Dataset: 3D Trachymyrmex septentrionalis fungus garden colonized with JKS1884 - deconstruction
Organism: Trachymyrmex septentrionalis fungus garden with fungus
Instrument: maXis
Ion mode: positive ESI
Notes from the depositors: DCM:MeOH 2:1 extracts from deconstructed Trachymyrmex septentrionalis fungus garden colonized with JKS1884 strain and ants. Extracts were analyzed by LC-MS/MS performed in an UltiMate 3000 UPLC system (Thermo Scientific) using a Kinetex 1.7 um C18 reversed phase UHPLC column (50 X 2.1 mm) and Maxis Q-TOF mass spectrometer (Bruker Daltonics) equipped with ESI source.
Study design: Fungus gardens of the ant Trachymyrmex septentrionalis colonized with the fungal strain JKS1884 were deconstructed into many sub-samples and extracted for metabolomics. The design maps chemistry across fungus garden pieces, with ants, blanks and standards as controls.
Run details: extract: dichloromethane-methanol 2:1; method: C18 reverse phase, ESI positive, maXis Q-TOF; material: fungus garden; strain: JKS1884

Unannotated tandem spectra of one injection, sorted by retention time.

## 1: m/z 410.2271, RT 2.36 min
m/z: 150.092 233.152 151.100 144.063 215.137 135.069 136.092 305.306 119.056 207.094 359.253 179.072 184.097 136.074 150.876 285.102 268.082 329.052 331.224 338.220 249.061 284.327 100.035 166.078 259.113 381.271 147.123 168.002 175.027 199.056 316.162 391.202 241.170 215.057 293.162 297.137
abundance: 100.0 37.2 13.5 8.5 7.9 7.6 5.4 5.2 4.6 4.5 4.5 4.4 4.4 4.2 4.1 4.0 3.9 3.9 3.9 3.9 3.8 3.8 3.7 3.7 3.7 3.7 3.6 3.5 3.4 3.4 3.4 3.4 3.3 3.2 3.2 3.2

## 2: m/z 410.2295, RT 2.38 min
m/z: 150.092 233.150 151.096 215.141 243.130 164.112 183.112 223.097 234.147 135.071 215.096 125.994 192.007 98.064 100.042 116.075 335.085 210.015 326.029 264.044 317.125 135.048 359.244 188.149 206.070 156.044 222.909 235.109 213.127 354.093 267.172 323.108 321.213
abundance: 100.0 36.9 19.5 8.6 7.1 6.6 6.5 5.9 4.9 4.7 4.6 4.5 4.3 4.2 4.2 4.2 3.9 3.8 3.7 3.6 3.5 3.4 3.4 3.4 3.3 3.2 3.2 3.2 3.1 3.1 3.1 3.1 3.0

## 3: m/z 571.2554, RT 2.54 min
m/z: 301.072 293.173 302.072 294.175 303.072 226.024
abundance: 100.0 77.0 18.2 13.8 5.9 4.6

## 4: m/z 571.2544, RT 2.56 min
m/z: 301.072 293.173 302.072 294.180 293.104 303.068 295.115 291.156 309.156 239.076 297.124
abundance: 100.0 49.6 15.5 7.3 5.8 4.6 4.5 4.3 3.2 3.0 3.0

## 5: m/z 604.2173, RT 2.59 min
m/z: 145.062 199.070 277.090 221.081 213.122 245.114 256.094 233.100 313.113 323.152 274.102 323.113 146.067 153.064 215.110 222.085 217.123 301.074 130.053 263.131 329.194 99.057 235.043 203.067 185.096 193.026 310.173 325.166 296.101 455.088 229.124 289.137 357.171 127.057 275.109 226.103
abundance: 100.0 44.6 31.7 31.1 27.9 23.9 23.5 22.3 19.1 18.7 17.2 17.2 16.7 15.1 15.1 12.5 11.9 11.7 11.4 10.7 10.5 9.9 9.6 9.3 9.2 9.2 9.1 9.1 9.0 8.8 8.7 8.5 8.5 8.3 8.0 7.8

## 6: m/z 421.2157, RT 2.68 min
m/z: 262.129 144.102 263.128 220.100 276.141 244.122 224.057 133.046 209.131 210.131 216.122 245.122 98.097 401.159 145.106 285.107 237.129 166.086 158.047 201.045 203.085 323.147 147.032 134.060 257.188
abundance: 100.0 66.4 16.8 14.4 13.6 13.3 11.6 9.9 5.9 5.0 5.0 5.0 4.8 4.5 4.1 4.0 4.0 3.7 3.6 3.2 3.2 3.2 3.1 3.1 3.1

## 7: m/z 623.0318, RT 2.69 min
m/z: 540.007 623.033 477.989 558.017 475.993 393.970 455.986 413.976 541.010 415.972 331.953 351.960 289.942 457.983 478.987 269.937 353.954 290.927 329.957 291.938 395.966 559.019 333.947
abundance: 100.0 97.1 43.5 35.4 23.8 23.1 19.8 15.0 13.6 12.9 12.6 8.1 7.2 6.1 5.1 4.5 4.2 4.2 4.1 3.9 3.8 3.8 3.7

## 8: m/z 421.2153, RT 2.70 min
m/z: 262.128 144.103 220.098 244.118 263.134 98.098 363.156 145.107 216.122 401.151 221.100 245.125
abundance: 100.0 47.8 18.1 11.7 11.1 9.0 6.7 6.4 5.3 3.5 3.4 3.4

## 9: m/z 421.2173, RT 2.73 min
m/z: 262.129 220.099 144.101 419.170 178.049 244.119 263.144 401.153 260.055 98.098 221.081 357.176 133.047 402.154 257.180 209.126 145.104 253.097 137.046 110.073 299.051 240.127 96.028 303.170 212.187 218.042 268.023 281.068 268.129 305.156 218.087 229.114 200.140 280.124 249.089 151.038
abundance: 100.0 36.7 34.0 32.0 25.3 16.5 12.6 12.1 11.1 10.9 10.7 10.7 10.3 10.0 9.9 9.1 8.6 8.6 8.2 8.1 7.6 7.5 7.4 7.4 7.1 7.1 7.0 7.0 6.9 6.9 6.8 6.8 6.7 6.6 6.2 6.1

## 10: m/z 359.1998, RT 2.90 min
m/z: 295.140 166.062 261.135 279.144 213.124 116.071 110.073 220.110 233.141 130.088 201.121 267.145 251.148 167.066 234.140 260.050 221.138 268.150 148.055 214.124 139.050 249.135 138.065 310.171 262.138 200.146 287.172 205.140 218.127 296.142 252.147 277.127 357.204 223.157 137.059 137.101
abundance: 100.0 84.5 57.4 56.9 52.5 50.9 50.5 46.1 38.1 37.0 34.7 26.7 16.9 14.9 14.2 13.3 13.2 12.9 12.2 12.0 11.5 11.5 11.3 10.6 10.3 10.0 9.4 9.2 9.1 8.7 8.6 8.3 8.1 8.0 7.4 7.2

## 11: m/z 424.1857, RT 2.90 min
m/z: 424.183 178.049 220.094 205.095 221.101 179.051 151.038 180.100 204.097 150.094 407.207 262.092 361.172 247.080 235.127 271.099 222.107 262.130 239.093 247.161 349.071 233.146 218.079 145.105 167.123 249.064 236.093 337.190 117.104 211.015 102.058 293.084 121.031 166.053 201.062 348.188
abundance: 100.0 62.1 59.5 10.0 8.6 5.9 5.3 5.2 5.0 4.6 4.5 3.8 3.6 3.5 3.4 3.1 3.1 3.1 3.0 2.9 2.9 2.7 2.6 2.5 2.5 2.5 2.5 2.5 2.4 2.3 2.2 2.2 2.1 2.1 2.1 2.0

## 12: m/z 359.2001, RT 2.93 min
m/z: 295.139 261.134 166.063 213.123 110.073 233.139 201.123 116.072 130.086 267.147 220.108 296.143 279.145 183.114 138.066 287.184 310.178 193.121 211.145 280.152 221.108 251.148 214.123 221.142 262.142 210.100 263.148 164.038 223.154 202.132 286.147 298.068 141.098 357.128 267.062 293.201
abundance: 100.0 47.7 46.5 42.8 42.5 40.9 32.8 24.1 22.4 22.1 21.5 19.0 17.2 13.9 11.9 11.6 11.1 10.8 10.1 9.9 9.6 9.5 9.2 9.2 9.1 8.5 8.4 8.3 8.2 7.8 7.8 7.8 7.7 7.6 7.5 6.7

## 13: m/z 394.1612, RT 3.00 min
m/z: 218.045 192.066 166.052 235.070 263.068 166.087 331.135 178.051 219.046 193.063 136.074 116.074 394.156 167.053 232.094 147.042 332.126 164.103 335.119 134.094 175.087 120.080 138.087 169.133 167.086 247.066 163.042 190.048 264.068 151.041 221.087 239.087 212.095 217.065 238.100 289.082
abundance: 100.0 67.7 30.0 28.7 18.9 17.6 16.1 12.1 10.6 9.4 6.9 5.7 4.9 4.6 4.6 4.3 4.2 4.2 4.1 3.7 3.7 3.6 3.5 3.4 3.4 3.4 3.3 3.3 3.3 3.3 3.2 3.2 3.2 3.2 3.2 3.2

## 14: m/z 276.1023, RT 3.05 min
m/z: 236.055 144.045 274.179 202.106 123.120 183.083 276.104 147.087 237.057 119.086 145.051 140.145 177.058 242.055 189.052 109.104 195.982 258.171 265.059 274.129 254.141 254.093
abundance: 100.0 19.8 17.8 7.2 6.1 5.2 5.2 4.8 4.7 4.6 4.0 3.7 3.7 3.7 3.6 3.6 3.4 3.3 3.1 3.1 3.1 3.1

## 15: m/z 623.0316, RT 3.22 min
m/z: 540.007 623.032 477.990 558.016 393.970 475.994 455.987 415.973 413.977 541.007 331.952 351.961 457.983 289.942 478.990 287.949 329.959 290.926 395.964 274.933 353.957 373.964 269.936 333.950 559.023
abundance: 100.0 97.2 39.2 34.1 22.9 22.7 18.1 14.8 13.6 12.2 11.9 8.8 7.6 7.0 5.2 4.5 4.2 4.2 4.1 3.9 3.8 3.8 3.7 3.7 3.7

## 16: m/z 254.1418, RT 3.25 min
m/z: 254.141 154.065 167.072 239.118 221.106 196.099 235.123 183.069 236.129 155.071 225.135 182.094 156.079 194.097 181.076 195.098 237.139 210.095 168.082 183.093 180.084 157.083 211.123 208.102 212.109 223.119 184.102 169.080 182.065 198.115 153.055 197.106 211.095 133.104 184.067 226.108
abundance: 100.0 20.5 11.0 10.6 9.9 9.4 8.9 8.4 7.5 7.2 7.1 6.4 6.4 4.9 4.8 4.8 4.7 4.3 4.1 4.1 3.8 3.8 3.8 3.4 3.3 3.3 3.2 3.1 3.0 3.0 2.9 2.8 2.8 2.6 2.6 2.5

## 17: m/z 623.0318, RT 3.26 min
m/z: 540.005 623.032 477.988 558.016 475.993 393.971 455.987 415.972 413.975 331.954 351.960 541.008 289.942 457.984 353.954 559.021 478.991 395.964 290.929 287.948 333.949 269.938 329.958 373.964 125.991 309.951 291.938
abundance: 100.0 96.6 38.9 33.1 23.7 23.3 19.0 13.9 13.6 11.4 9.2 9.2 7.1 5.5 4.6 4.3 4.3 4.2 4.1 4.1 4.0 3.9 3.8 3.8 3.7 3.6 3.6

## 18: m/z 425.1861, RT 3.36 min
m/z: 290.117 299.123 425.185 271.090 291.120 262.085 300.126 396.650
abundance: 100.0 77.1 47.6 8.9 8.1 7.0 6.1 3.9

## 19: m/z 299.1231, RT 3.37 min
m/z: 266.118 96.082 284.132 189.096 180.089 198.101 280.131 172.043 159.116 200.144 190.050 291.112 254.116 292.167 290.122 270.070 267.121 132.103 293.123 238.121 186.124 226.089 292.142 188.142 202.119 238.093 161.129 262.079 160.111 269.068
abundance: 100.0 54.8 46.5 45.0 32.3 28.7 27.5 24.7 21.9 21.4 20.6 20.6 20.2 20.0 19.4 19.0 18.9 17.2 16.5 15.4 15.2 15.2 14.6 14.3 14.0 13.1 12.6 12.2 11.9 11.3

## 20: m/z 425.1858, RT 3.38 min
m/z: 290.117 299.123 425.186 271.090 262.085 291.120 300.125 396.651
abundance: 100.0 74.6 43.3 11.5 8.9 7.9 6.0 3.8

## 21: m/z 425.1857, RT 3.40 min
m/z: 290.118 299.122 425.187 262.084 271.091 291.120 271.143 300.127 301.121
abundance: 100.0 69.3 25.5 11.4 10.0 9.0 8.9 5.6 3.6

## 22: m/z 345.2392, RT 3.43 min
m/z: 114.129 185.105 233.166 261.157 175.118 120.082 288.203 143.084 153.051 271.174 130.101 253.151 265.137 239.148 343.208 141.119 273.077 133.097 115.128 227.184 329.169 213.129 191.109 255.090 328.184 197.136 129.076 183.124 171.109 248.111 211.143 229.120 114.100 301.194 203.103 208.152
abundance: 100.0 27.2 26.0 18.5 17.8 13.8 10.4 8.7 7.7 6.6 6.5 6.3 4.9 4.8 4.7 4.6 4.3 4.0 3.9 3.9 3.9 3.8 3.7 3.7 3.7 3.6 3.6 3.6 3.5 3.5 3.5 3.4 3.4 3.4 3.3 3.3

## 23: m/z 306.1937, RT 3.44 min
m/z: 266.117 132.103 96.082 291.110 254.117 189.100 200.143 198.100 284.124 146.116 100.113 280.130 190.048 252.052 267.122 292.163 133.104 172.040 180.093 268.128 252.100 188.141 226.088 178.160 189.148 218.153 263.120 212.069 278.117 256.128 186.128 213.075
abundance: 100.0 91.2 75.7 46.9 41.8 41.5 38.6 37.6 34.2 33.0 21.2 21.2 19.4 19.0 18.9 18.8 17.7 17.6 17.5 17.4 16.8 16.0 15.7 15.1 15.1 15.1 14.4 12.7 12.6 12.3 12.2 12.0

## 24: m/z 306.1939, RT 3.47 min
m/z: 266.118 132.102 96.083 146.120 291.112 172.041 100.114 254.118 188.142 206.151 200.140 284.126 189.095 190.050 280.133 160.113 198.098 178.163 267.115 292.115 228.138 255.130 238.086 166.122 252.101 264.100 180.093 198.050 250.124 241.153 133.105
abundance: 100.0 81.8 77.8 76.6 68.0 55.0 45.5 44.8 43.1 41.5 38.1 35.2 34.3 32.1 31.5 31.2 30.2 29.4 27.9 25.8 25.5 22.1 21.7 21.6 20.2 19.8 19.1 18.8 18.6 18.5 17.7

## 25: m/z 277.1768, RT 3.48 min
m/z: 178.051 277.177 166.050 234.110 123.046 167.070 192.061 159.082
abundance: 100.0 88.2 49.3 45.9 7.3 4.6 4.5 3.5

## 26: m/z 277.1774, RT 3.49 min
m/z: 277.178 178.051 234.115 166.050 261.069 254.147 255.143 159.119 254.122 134.068 173.101 248.992 187.151 119.087 193.056 258.183 155.066 207.097 99.081 124.096 155.009 98.073 201.129 204.009 145.071 177.092 105.072 210.063 122.071 170.061 237.086 259.172 251.089 185.091
abundance: 100.0 83.4 61.5 44.0 4.8 4.4 4.2 4.2 4.0 3.8 3.7 3.7 3.6 3.5 3.5 3.2 3.1 3.1 3.0 3.0 3.0 3.0 3.0 3.0 3.0 2.8 2.7 2.7 2.7 2.7 2.7 2.7 2.6 2.5

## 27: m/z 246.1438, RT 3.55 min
m/z: 182.085 237.140 154.066 223.123 206.098 192.081 167.072 183.093 207.102 181.085 238.147 180.091 166.067 221.106 196.111 235.120 211.120 155.073 194.097 168.075 218.109 145.105 193.089 208.109 187.081 212.107 99.047 224.119 143.071 156.046 197.113 191.072 156.089 236.131 119.090 120.065
abundance: 100.0 75.5 60.1 57.3 44.9 42.4 40.2 38.6 36.9 35.8 34.8 33.6 30.2 28.7 25.8 25.2 23.7 22.6 21.9 20.7 20.7 20.1 17.8 17.5 16.5 15.4 14.9 14.1 13.9 13.8 13.6 13.0 12.5 12.5 11.4 11.4

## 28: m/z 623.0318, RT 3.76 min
m/z: 540.006 623.032 477.989 558.018 475.994 393.971 455.987 413.976 415.971 331.954 541.012 351.959 289.942 457.982 478.988 291.936 353.957 269.937 329.957 395.967 373.964 287.948 290.928 333.949 349.964
abundance: 100.0 91.7 39.2 32.9 24.4 24.2 20.1 16.9 14.3 12.3 11.0 8.7 6.2 6.0 5.4 4.8 4.7 4.7 4.6 4.3 4.2 4.0 3.8 3.8 3.4

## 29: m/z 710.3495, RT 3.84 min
m/z: 385.150 248.093 220.095 213.121 498.242 249.092 221.099 357.161 386.149 367.210 211.139 472.240 385.097 345.208 499.231 366.192 470.242 341.184 363.174 259.116 362.134 342.184 353.098 329.180 666.195 323.124 429.224 358.153 245.128 416.129 391.200 454.222 332.163 337.122 387.181 469.285
abundance: 100.0 91.7 54.0 39.6 37.4 24.6 22.3 19.1 18.3 15.3 14.8 13.7 11.9 11.2 11.0 10.0 10.0 9.9 9.6 9.2 9.2 8.9 8.7 8.6 8.5 7.9 7.9 7.8 7.7 7.7 7.6 7.6 7.3 7.3 7.3 7.3

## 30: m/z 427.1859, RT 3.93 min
m/z: 234.113 178.050 266.080 235.114 192.064 267.085 179.052 250.105
abundance: 100.0 40.3 32.9 14.3 12.6 9.5 5.9 3.2

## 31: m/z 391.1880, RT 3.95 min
m/z: 234.112 178.050 192.067 235.117 164.036 232.098 166.052 179.052
abundance: 100.0 51.8 16.5 10.7 4.6 4.6 4.3 3.9

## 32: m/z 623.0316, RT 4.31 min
m/z: 540.006 623.032 477.990 558.016 475.995 393.970 455.989 413.977 415.974 541.007 331.953 351.961 457.983 289.942 559.023 269.936 333.949 290.927 287.946 478.984 391.973 353.953
abundance: 100.0 92.0 38.5 32.9 20.9 19.4 18.5 14.4 13.2 10.8 10.6 8.1 7.5 4.9 4.3 4.2 3.8 3.8 3.7 3.7 3.6 3.6

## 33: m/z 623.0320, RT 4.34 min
m/z: 623.032 540.006 477.989 558.016 475.993 393.971 455.987 415.972 413.977 541.008 331.953 351.959 457.983 287.947 478.986 289.943 291.939 353.954 290.929 329.957 559.021
abundance: 100.0 94.0 33.4 30.0 20.9 20.2 18.9 13.1 12.3 9.9 9.1 7.3 6.4 4.9 4.8 4.7 4.2 4.0 3.9 3.8 3.6

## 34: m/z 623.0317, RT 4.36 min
m/z: 623.032 540.006 477.989 558.016 393.971 475.992 455.988 413.977 415.973 331.954 541.008 351.960 457.985 289.942 395.968 353.955 478.991 290.926 559.017
abundance: 100.0 92.1 35.6 31.4 20.6 20.3 18.3 13.8 12.8 10.7 10.6 6.2 5.0 4.9 4.7 4.4 4.1 3.7 3.6

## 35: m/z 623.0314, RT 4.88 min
m/z: 623.031 540.006 477.989 558.018 475.993 393.970 455.988 415.972 541.008 413.976 331.953 351.958 289.942 457.984 353.955 373.965 290.929 329.958 559.019 287.948 395.966 478.985
abundance: 100.0 93.5 34.7 32.3 21.9 19.1 18.2 14.3 12.4 11.8 9.9 7.9 6.2 5.9 4.8 4.4 4.0 3.8 3.8 3.7 3.7 3.6

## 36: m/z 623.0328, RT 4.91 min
m/z: 623.032 540.006 477.989 558.017 475.993 455.988 393.970 415.972 413.976 541.009 331.954 351.960 289.942 457.980 353.955 559.019 373.964 287.948 478.990 291.936
abundance: 100.0 91.8 35.5 29.4 21.8 18.8 18.1 14.0 13.0 10.2 9.3 8.3 7.4 5.5 5.0 4.8 4.7 4.6 4.5 3.8

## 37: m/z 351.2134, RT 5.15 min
m/z: 207.099 263.123 222.123 208.102 205.120 291.160 149.132 275.199 121.102 147.116 264.129 277.140 163.109 251.124 161.133
abundance: 100.0 34.1 10.6 10.0 7.0 5.2 4.0 3.8 3.7 3.6 3.4 3.4 3.3 3.2 3.1

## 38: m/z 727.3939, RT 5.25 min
m/z: 247.085 229.074 259.084 273.100 217.074 271.084 255.089 257.070 231.089 241.072 383.179 248.088 283.084 211.064 233.070 203.059 275.078 257.105 253.073 237.077 215.054 227.059 349.168 285.095 365.162 265.075 245.068 239.059 235.085 199.062 367.179 189.043 193.051 181.052 401.218 260.089
abundance: 100.0 46.2 33.1 32.9 29.0 24.6 21.6 16.8 15.0 14.0 13.5 13.0 12.7 11.9 11.5 9.7 8.8 8.8 8.6 8.2 7.5 7.1 7.0 7.0 6.7 6.5 6.3 6.0 5.8 5.7 5.7 5.6 5.6 5.3 5.0 4.9

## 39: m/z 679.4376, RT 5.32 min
m/z: 335.219 261.111 351.211 263.124 207.100 369.193 262.113 259.085 349.200 336.223 367.247 367.207 350.203 333.207 223.095 249.114 365.161 208.106 352.211 222.123 337.236 277.092 195.094 241.075 194.093 334.208 257.109 368.246 357.201 370.196 221.116 121.066 203.101 260.087 351.147 371.205
abundance: 100.0 55.3 42.4 31.3 30.3 27.0 26.4 17.5 17.1 16.7 16.5 14.2 14.1 12.5 12.0 8.8 8.6 7.8 7.6 7.5 7.0 6.2 6.1 6.0 5.8 5.7 5.5 5.5 4.9 4.7 4.5 4.2 4.0 3.9 3.9 3.9

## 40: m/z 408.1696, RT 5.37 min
m/z: 149.060 315.110 259.048 121.029 287.080 217.082 167.070 297.099 150.063 241.038 316.114 235.092 195.100
abundance: 100.0 46.8 43.0 27.0 18.7 14.4 13.4 9.6 8.8 6.2 5.1 3.8 3.3
